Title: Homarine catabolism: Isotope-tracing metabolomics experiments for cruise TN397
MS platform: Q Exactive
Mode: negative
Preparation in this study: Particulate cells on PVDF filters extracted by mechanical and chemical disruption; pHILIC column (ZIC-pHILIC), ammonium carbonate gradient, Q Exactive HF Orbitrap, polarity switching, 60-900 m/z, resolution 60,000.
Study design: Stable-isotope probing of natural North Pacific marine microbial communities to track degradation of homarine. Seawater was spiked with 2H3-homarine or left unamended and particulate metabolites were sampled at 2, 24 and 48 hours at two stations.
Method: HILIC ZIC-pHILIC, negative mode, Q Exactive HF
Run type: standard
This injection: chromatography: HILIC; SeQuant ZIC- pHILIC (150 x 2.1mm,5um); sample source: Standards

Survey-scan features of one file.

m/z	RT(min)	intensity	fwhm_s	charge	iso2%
121.040	2.83	3.5e5	14	-	-
122.035	2.83	2.6e5	13	-	-
139.937	2.83	6.0e4	32	-	-
123.011	2.84	4.0e5	6	-	-
238.128	2.84	5.3e4	9	-	-
170.996	2.86	7.4e4	93	-	-
115.003	2.88	5.2e4	24	-	-
116.034	2.88	4.9e4	12	-	-
96.019	2.88	4.3e4	12	-	-
152.038	2.89	8.5e4	11	-	-
239.140	2.89	6.4e4	55	-	-
214.080	2.91	7.5e4	28	-	-
136.990	2.91	7.4e4	12	-	-
153.981	2.92	4.6e4	11	-	-
61.027	2.95	9.8e4	28	-	-
115.029	2.95	9.7e4	15	-	-
157.011	2.95	5.5e4	6	-	-
201.089	2.95	5.3e4	21	-	-
147.056	2.95	5.0e4	6	-	-
178.062	2.95	4.4e4	11	-	-
143.035	2.95	4.2e4	6	-	-
99.055	2.95	3.7e4	8	-	-
123.011	2.97	3.9e5	7	-	-
98.035	2.97	1.2e5	18	-	-
190.073	2.97	1.2e5	10	-	-
184.062	2.97	1.1e5	5	-	-
202.073	2.97	9.8e4	16	-	-
183.067	2.97	8.7e4	16	-	-
213.089	2.97	7.7e4	14	-	-
174.067	2.97	7.1e4	5	-	-
146.054	2.97	6.7e4	17	-	-
93.028	2.97	6.5e4	28	-	-
117.045	2.97	6.0e4	12	-	-
134.059	2.97	5.8e4	22	-	-
80.024	2.97	5.7e4	12	-	-
221.154	2.97	4.9e4	24	-	-
191.093	2.98	8.6e4	14	-	-
119.035	2.98	6.1e4	27	-	-
154.061	2.98	5.0e4	12	-	-
114.055	2.98	4.9e4	10	-	-
110.071	2.98	4.5e4	16	-	-
176.057	2.98	4.3e4	12	-	-
112.014	3.00	6.2e4	21	-	-
139.937	3.00	5.1e4	6	-	-
473.283	3.00	4.5e4	36	-	-
96.984	3.04	5.9e4	12	-	-
115.006	3.04	4.3e4	16	-	-
63.991	3.04	4.0e4	9	-	-
214.081	3.06	1.0e5	10	-	-
61.036	3.06	9.7e4	15	-	-
155.035	3.06	7.0e4	11	-	-
128.034	3.06	6.0e4	59	-	-
131.043	3.06	5.9e4	13	-	-
228.070	3.06	5.3e4	7	-	-
93.020	3.06	5.3e4	8	-	-
132.038	3.06	5.1e4	6	-	-
230.105	3.06	5.0e4	8	-	-
134.071	3.07	2.5e5	6	-	-
94.040	3.07	1.2e5	14	-	-
94.004	3.07	6.7e4	4	-	-
187.073	3.07	6.7e4	24	-	-
156.056	3.07	6.3e4	28	-	-
199.170	3.07	6.2e4	52	-	-
203.093	3.07	5.4e4	5	-	-
66.008	3.09	3.4e5	19	-	-
76.987	3.09	3.1e5	5	-	-
61.001	3.09	3.0e5	11	-	-
108.019	3.09	2.0e5	16	-	-
104.024	3.09	1.6e5	5	-	-
149.082	3.09	7.8e4	13	-	-
196.062	3.09	6.8e4	5	-	-
96.044	3.09	5.5e4	18	-	-
150.030	3.09	4.0e4	17	-	-
136.947	3.09	3.6e4	12	-	-
117.019	3.12	8.0e4	16	-	-
201.078	3.12	6.6e4	24	-	-
200.057	3.12	3.8e4	10	-	-
218.105	3.12	3.6e4	18	-	-
248.766	3.13	6.2e4	35	-	-
171.138	3.13	5.8e4	21	-	-
239.113	3.13	5.3e4	69	-	-
211.912	3.13	5.1e4	15	-	-
221.154	3.13	4.4e4	20	-	-
110.024	3.16	6.0e4	40	-	-
143.070	3.16	5.1e4	10	-	-
115.003	3.16	4.3e4	16	-	-
91.039	3.18	5.6e4	89	-	-
127.039	3.19	4.8e4	11	-	-
213.089	3.23	7.4e4	5	-	-
116.933	3.23	5.8e4	17	-	-
203.093	3.26	4.9e4	7	-	-
199.073	3.29	7.5e4	67	-	-
96.019	3.29	5.0e4	11	-	-
191.057	3.29	5.0e4	10	-	-
78.918	3.29	4.9e4	52	-	-
143.035	3.29	4.9e4	16	-	-
97.003	3.29	4.9e4	12	-	-
123.011	3.30	2.5e5	5	-	-
115.050	3.30	7.1e4	93	-	-
235.121	3.32	1.0e5	54	-	-
249.178	3.32	5.7e4	27	-	-
215.009	3.32	5.5e4	14	-	-
337.906	3.32	4.8e4	11	-	-
82.960	3.33	6.6e4	74	-	-
74.993	3.33	6.4e4	10	-	-
66.008	3.35	4.7e5	21	-	-
109.028	3.35	4.4e5	5	-	-
67.029	3.35	2.8e5	21	-	-
93.045	3.35	7.3e4	26	-	-
115.014	3.35	6.6e4	14	-	-
149.082	3.35	6.6e4	11	-	-
137.054	3.35	5.8e4	21	-	-
201.078	3.35	5.7e4	10	-	-
73.016	3.36	1.1e5	11	-	-
61.005	3.36	9.6e4	10	-	-
293.176	3.38	8.9e4	39	-	-
311.169	3.38	5.9e4	27	-	-
176.082	3.38	5.0e4	16	-	-
172.062	3.39	2.6e5	7	-	-
164.046	3.39	6.5e4	37	-	-
146.054	3.39	6.2e4	9	-	-
61.043	3.39	5.4e4	8	-	-
126.030	3.39	4.4e4	7	-	-
134.046	3.39	4.1e4	5	-	-
90.009	3.41	4.7e5	9	-	-
96.056	3.41	3.7e5	12	-	-
93.008	3.41	3.3e5	17	-	-
74.024	3.41	3.1e5	56	-	-
116.024	3.41	3.1e5	23	-	-
144.056	3.41	3.1e5	5	-	-
175.062	3.41	3.0e5	7	-	-
69.008	3.41	2.9e5	25	-	-
146.071	3.41	2.9e5	6	-	-
89.013	3.41	2.6e5	5	-	-
123.011	3.41	2.4e5	42	-	-
119.060	3.41	2.0e5	5	-	-
161.082	3.41	2.0e5	11	-	-
162.078	3.41	2.0e5	20	-	-
202.073	3.41	1.5e5	15	-	-
158.046	3.41	1.5e5	7	-	-
187.062	3.41	1.5e5	6	-	-
184.062	3.41	1.4e5	7	-	-
174.078	3.41	1.3e5	7	-	-
94.040	3.41	1.3e5	9	-	-
115.029	3.41	1.2e5	7	-	-
183.067	3.41	1.2e5	9	-	-
117.019	3.41	1.2e5	11	-	-
225.089	3.41	1.2e5	10	-	-
213.089	3.41	1.2e5	16	-	-
96.008	3.41	1.1e5	14	-	-
210.078	3.41	1.1e5	5	-	-
119.024	3.41	1.0e5	8	-	-
158.072	3.41	1.0e5	12	-	-
139.050	3.41	9.5e4	20	-	-
174.067	3.41	9.5e4	32	-	-
155.035	3.41	8.9e4	16	-	-
204.089	3.41	8.5e4	27	-	-
80.024	3.41	8.5e4	23	-	-
203.093	3.41	8.4e4	6	-	-
196.062	3.41	8.1e4	11	-	-
336.328	3.41	7.3e4	155	-	-
134.059	3.41	7.0e4	15	-	-
117.045	3.41	6.6e4	6	-	-
187.073	3.41	6.5e4	18	-	-
169.051	3.41	6.3e4	16	-	-
150.030	3.41	6.3e4	11	-	-
112.039	3.41	6.1e4	22	-	-
147.030	3.41	6.0e4	40	-	-
99.044	3.41	5.2e4	9	-	-
96.044	3.41	4.7e4	14	-	-
131.053	3.42	1.9e5	49	-	-
82.953	3.44	2.1e5	7	-	-
178.073	3.44	4.4e4	9	-	-
84.950	3.45	8.5e4	7	-	-
131.043	3.45	5.7e4	5	-	-
61.002	3.48	4.5e5	8	-	-
133.038	3.48	1.7e5	17	-	-
123.008	3.48	1.3e5	13	-	-
238.128	3.50	6.6e4	28	-	-
199.170	3.50	4.5e4	7	-	-
152.011	3.51	4.8e5	14	-	-
61.027	3.51	1.4e5	35	-	-
213.073	3.51	1.0e5	18	-	-
80.916	3.51	6.0e4	6	-	-
173.046	3.53	1.5e5	23	-	-
164.082	3.53	1.1e5	22	-	-
123.019	3.53	7.8e4	46	-	-
94.003	3.53	7.8e4	26	-	-
129.055	3.53	7.2e4	42	-	-
169.014	3.53	6.1e4	8	-	-
201.089	3.53	6.1e4	22	-	-
125.071	3.53	5.3e4	6	-	-
132.031	3.53	4.7e4	6	-	-
95.013	3.54	1.1e5	12	-	-
68.024	3.54	9.7e4	18	-	-
95.975	3.54	9.1e4	26	-	-
100.003	3.54	4.9e4	6	-	-
211.058	3.56	1.6e5	18	-	-
72.008	3.56	1.2e5	51	-	-
152.919	3.56	6.6e4	6	-	-
